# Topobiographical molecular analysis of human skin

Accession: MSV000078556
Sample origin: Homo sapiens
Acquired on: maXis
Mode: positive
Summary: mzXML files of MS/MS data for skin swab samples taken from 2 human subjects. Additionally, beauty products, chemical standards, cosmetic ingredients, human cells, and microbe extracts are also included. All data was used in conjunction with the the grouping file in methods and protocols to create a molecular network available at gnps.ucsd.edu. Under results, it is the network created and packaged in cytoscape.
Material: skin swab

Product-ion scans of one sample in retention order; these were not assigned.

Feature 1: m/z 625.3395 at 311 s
strong (>30%): 337.105 338.105
medium (5-30%): 115.051 125.095 211.092 212.100 223.041 227.124 228.024 229.091 245.135 253.159 265.148 310.237 335.224 337.169 337.235 365.154 367.164 370.325 381.182 392.242 398.218 401.228 415.238 416.241 417.238 437.216 511.148 520.732 523.198 558.304 586.332 587.333 607.365 623.305

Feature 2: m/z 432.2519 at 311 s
strong (>30%): 119.086 120.092 415.209
medium (5-30%): 104.064 107.086 111.043 115.060 121.039 129.057 133.081 135.081 136.084 145.100 148.069 171.036 173.072 184.076 185.035 189.043 225.154 241.031 250.112 255.156 264.052 279.235 281.138 299.154 301.166 321.148 352.221 366.121 372.210 389.189 416.212 417.266 429.219

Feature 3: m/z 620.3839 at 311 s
strong (>30%): 227.128 415.232 567.315 585.327
medium (5-30%): 97.101 107.084 125.095 153.090 171.101 228.131 270.244 283.163 301.181 331.185 337.106 365.141 397.225 398.222 407.168 416.236 549.301 568.322 586.330 587.325 603.333 617.339
weak (<5%): 111.081 135.082 161.141 227.062 232.929 246.135 277.186 303.187 335.228 569.333

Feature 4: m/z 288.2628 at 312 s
strong (>30%): 106.086 227.199
medium (5-30%): 107.089 109.101 228.201 270.240 270.282
weak (<5%): 137.095 163.077 192.078 271.204

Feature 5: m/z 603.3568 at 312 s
strong (>30%): 227.128 365.136 397.221 415.233 567.315 585.326
medium (5-30%): 78.887 97.101 105.067 125.096 171.103 189.114 207.103 210.115 213.113 236.141 241.144 245.148 253.137 261.110 293.258 313.124 319.147 347.268 366.141 398.223 401.211 416.235 417.236 432.186 556.070 568.322 569.308 586.327 587.323 601.361

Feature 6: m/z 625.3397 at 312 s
strong (>30%): 337.106
medium (5-30%): 105.032 109.105 114.059 133.100 227.118 233.071 239.019 259.125 261.097 263.170 270.118 295.226 305.216 310.235 324.211 335.213 336.222 365.127 367.221 368.155 373.204 397.231 398.080 403.217 414.178 436.229 443.321 527.966 535.660 537.331 553.303 555.765 561.362 569.336 605.349

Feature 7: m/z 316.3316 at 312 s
strong (>30%): 105.033 149.059
medium (5-30%): 96.922 106.051 106.085 122.102 137.098 148.858 150.063 163.075 169.122 171.023 191.038 211.079 217.054 230.982 248.239 269.269 276.088 277.113 279.235 283.186 299.047 300.284 314.315

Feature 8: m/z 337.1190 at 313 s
strong (>30%): 335.217
medium (5-30%): 133.100 149.062 151.045 161.131 179.002 195.102 201.034 254.994 277.219 289.102 291.110 293.251 302.222 316.942 319.207

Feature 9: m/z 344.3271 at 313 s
strong (>30%): 163.075 308.295
medium (5-30%): 105.032 164.079 225.220 278.282 309.298 326.304
weak (<5%): 279.286 291.266 306.283 327.313 342.262

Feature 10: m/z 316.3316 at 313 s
strong (>30%): 149.059
medium (5-30%): 105.036 106.036 106.091 131.002 143.882 150.064 163.075 163.146 175.153 181.118 201.088 209.151 212.207 229.188 261.228
weak (<5%): 101.952 127.075 163.118 205.122 279.126 279.224 281.219 289.159 299.123 314.312 314.360

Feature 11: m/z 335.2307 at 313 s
strong (>30%): 103.079 105.031 107.049 116.073 118.019 122.927 133.088 137.058 140.115 149.058 149.133 150.062 159.111 179.101 191.107 207.094 207.140 208.109 210.153 232.229 248.116 249.079 251.201 264.106 273.146 277.216 294.123 301.093 305.140 333.205 333.232 333.288

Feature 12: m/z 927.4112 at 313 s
strong (>30%): 143.085 145.102 209.134 247.148 250.912 507.232 627.279 790.989 923.007 924.014 924.424
medium (5-30%): 105.067 111.977 119.084 132.095 171.095 175.116 178.080 180.084 211.143 212.016 213.141 217.101 219.113 227.124 301.145 305.186 306.185 344.347 365.214 402.990 418.198 544.976 678.001 787.383 925.021

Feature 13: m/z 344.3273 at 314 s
strong (>30%): 163.075 308.293
medium (5-30%): 105.034 106.035 108.080 109.101 121.100 139.109 149.135 164.078 165.084 185.054 191.112 197.120 219.211 223.148 226.089 237.221 241.074 242.241 243.261 259.125 261.997 265.096 271.096 278.279 279.282 289.212 296.033 305.073 309.168 309.297 326.305 328.215 342.174 344.324

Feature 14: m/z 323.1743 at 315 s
strong (>30%): 321.110 321.202
medium (5-30%): 117.069 147.082 161.058
weak (<5%): 91.055 113.058 131.057 133.063 133.084 142.072 155.105 179.087 185.100 215.145 230.103 232.095 243.104 259.168 285.286 320.990

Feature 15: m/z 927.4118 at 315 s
strong (>30%): 105.069 129.070 141.074 149.096 193.103 194.114 207.115 305.190 507.233 563.375 569.266 678.970 687.292 923.015 923.427 924.017
medium (5-30%): 152.064 169.099 181.104 217.107 223.100 247.933 278.959 293.094 341.932 360.225 373.265 417.191 434.938 479.218 508.238 617.133 627.284 679.981 792.015 846.390

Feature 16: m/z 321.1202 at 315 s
strong (>30%): 144.058 185.097 187.117 213.125 214.091 229.115 245.063 250.115 259.983 261.104 279.159 285.177 297.135 299.064 301.241 305.062 305.257 308.242 319.178

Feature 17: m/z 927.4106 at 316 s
strong (>30%): 118.073 232.126 567.262 747.298 923.014 924.021
medium (5-30%): 111.973 131.084 168.094 171.117 193.124 194.103 195.118 201.127 209.130 218.935 229.124 235.976 247.929 265.148 338.093 363.204 365.207 447.207 448.229 454.957 485.265 502.299 545.969 565.978 568.258 679.970 687.309 702.341 747.400 748.320

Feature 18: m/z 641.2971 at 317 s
strong (>30%): 105.070 117.070 129.070 132.065 143.086 157.104 157.128 158.098 165.092 193.124 199.149 226.074 259.168 261.184 281.146 311.167 319.182 323.186 345.204 399.235 417.169 430.154 440.233 457.251 461.216 464.294 494.245 521.308 581.251 638.311 639.320
medium (5-30%): 91.055 103.053 121.063 289.153 366.124

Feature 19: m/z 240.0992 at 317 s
strong (>30%): 105.032 163.076
medium (5-30%): 97.104 101.950 106.036 117.092 121.030 123.042 126.091 133.061 148.982 159.118 179.008 187.153 194.111 197.070 205.153 207.094 207.172 215.020 221.145 222.127 223.130 223.167 223.201 225.189 227.100 230.067 233.986 238.217

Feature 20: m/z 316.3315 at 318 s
strong (>30%): 106.087 149.059 255.230
medium (5-30%): 105.034 256.237

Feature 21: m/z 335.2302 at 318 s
strong (>30%): 84.959 105.031 106.039 117.058 149.061 150.008 151.065 155.098 171.036 179.087 210.101 233.084 241.078 261.039 288.126 291.202 297.262 333.198
medium (5-30%): 276.227 277.116 290.177 293.153

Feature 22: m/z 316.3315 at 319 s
strong (>30%): 149.059
medium (5-30%): 105.034 106.087 139.076 150.065 255.228 265.184 280.027 314.315

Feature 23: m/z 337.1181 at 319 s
strong (>30%): 335.219
medium (5-30%): 105.079 106.039 109.070 129.021 133.042 133.097 175.990 184.052 192.092 193.087 193.129 210.153 235.006 236.022 245.076 279.119 285.097 285.288 292.261 305.087

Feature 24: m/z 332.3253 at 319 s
strong (>30%): 149.059
medium (5-30%): 105.033 124.120 139.119 150.065 155.109 172.129 181.080 195.135 203.129 213.146 251.198 263.096 277.217 289.927 296.230 311.683 313.202 315.124 330.183 330.210 330.302
weak (<5%): 121.095 131.084 141.128 174.112 177.134 179.149 196.136 199.116 219.089 225.121 231.091 274.165 277.259 287.158

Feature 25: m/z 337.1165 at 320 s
strong (>30%): 335.220
medium (5-30%): 96.086 130.089 139.074 141.091 141.959 150.030 151.094 153.089 167.103 182.985 196.083 211.114 211.148 212.088 213.167 215.002 221.115 222.184 237.022 239.136 249.094 253.032 253.108 262.062 277.944 282.260 287.121 294.226 296.187 299.257 301.209 312.072 319.186 319.218 321.207

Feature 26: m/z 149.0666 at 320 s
strong (>30%): 105.034
medium (5-30%): 97.990 106.037 117.024 144.959

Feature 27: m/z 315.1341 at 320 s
strong (>30%): 149.060
medium (5-30%): 105.034 150.062
weak (<5%): 106.036

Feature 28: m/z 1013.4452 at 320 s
strong (>30%): 95.050 120.094 129.071 141.070 155.081 173.093 185.102 205.099 219.112 225.169 227.142 229.124 230.110 252.928 253.159 332.212 353.192 391.233 392.234 413.215 460.211 475.230 504.674 525.647 533.249 534.263 559.347 593.269 594.271 653.297 727.319 731.320 843.725 1009.466 1010.503 1011.459

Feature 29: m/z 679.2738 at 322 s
strong (>30%): 337.107 365.134 366.140
medium (5-30%): 105.034 109.099 121.098 124.080 137.135 149.063 179.985 227.129 234.102 237.102 242.936 257.125 260.170 273.173 291.103 336.151 338.105 339.117 363.326 364.236 366.303 368.212 373.204 374.107 379.150 438.703 446.269 466.713 470.289 496.245 513.205 589.822 607.519

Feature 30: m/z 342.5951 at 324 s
strong (>30%): 105.034 149.059 163.075
medium (5-30%): 106.037 128.985 163.987 164.078 176.999 183.109 194.974 204.971 207.003 210.984 220.988 230.979 234.138 250.251 252.975 265.016 267.013 268.008 269.017 282.053 283.028 285.033 286.030 287.024 291.046 310.042 324.293 325.204 325.237 327.261 328.254 340.118

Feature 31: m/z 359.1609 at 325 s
strong (>30%): 105.034 149.060
medium (5-30%): 150.062 163.076
weak (<5%): 106.036 164.081

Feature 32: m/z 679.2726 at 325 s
strong (>30%): 337.104 365.136
medium (5-30%): 277.156 315.125 338.109 348.213 366.139 367.205 367.251
weak (<5%): 107.084 151.113 155.088 159.113 168.087 175.108 227.058 241.077 253.058 265.158 280.140 289.197 313.099 327.218 329.213 335.222 361.210 365.245 367.138 388.275 419.276 439.236 499.239 519.299 638.830 666.902 677.432

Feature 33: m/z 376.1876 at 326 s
strong (>30%): 149.059
medium (5-30%): 105.033 150.063
weak (<5%): 106.036 337.094 355.208

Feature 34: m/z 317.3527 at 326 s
strong (>30%): 149.059
medium (5-30%): 105.033 150.062 263.235
weak (<5%): 106.037 123.115 137.096 151.064 155.108 245.228 299.254

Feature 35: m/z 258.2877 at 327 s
strong (>30%): 105.034 125.096 140.054 163.076 240.268 241.272
medium (5-30%): 107.085 111.087 118.093 131.052 143.110 151.147 153.094 164.074 166.082 167.060 171.101 189.115 197.917 201.189 214.924 216.808 219.115 222.154 240.235

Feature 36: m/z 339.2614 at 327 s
strong (>30%): 337.105

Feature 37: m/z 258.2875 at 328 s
strong (>30%): 163.076 164.080 225.182 240.266
medium (5-30%): 95.085 99.044 101.062 103.077 104.073 105.035 111.127 125.099 125.981 135.080 142.163 144.092 149.062 156.145 157.165 171.102 173.156 185.132 189.113 196.106 197.185 198.185 203.180 205.165 217.118 227.133 229.124 237.108 243.208 247.122 255.734 256.271

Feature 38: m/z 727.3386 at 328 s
strong (>30%): 91.051 95.083 105.072 107.089 117.070 129.065 132.056 133.102 139.072 142.080 145.104 155.085 167.091 169.103 190.110 225.160 227.130 249.182 296.224 325.189 338.105 384.235 407.236 413.163 428.218 475.161 481.266 485.024 488.340 490.817 520.196 571.305 622.355 626.354 647.311 724.437

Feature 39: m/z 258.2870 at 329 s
strong (>30%): 93.068 139.112 142.009 163.074 240.230 240.270
medium (5-30%): 103.079 111.117 118.967 130.066 164.079 173.093 182.160 201.166 241.233 256.253

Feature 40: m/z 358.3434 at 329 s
strong (>30%): 105.034 163.075
medium (5-30%): 106.038 127.109 149.065 151.111 163.149 164.077 183.041 192.073 198.009 221.152 225.187 251.053 282.277 293.217 299.006 305.285 315.153 322.311 323.312 341.083 341.331
weak (<5%): 100.075 109.107 122.104 125.059 131.082 150.066 169.034 202.129 287.893 293.251 321.250 333.114 342.141
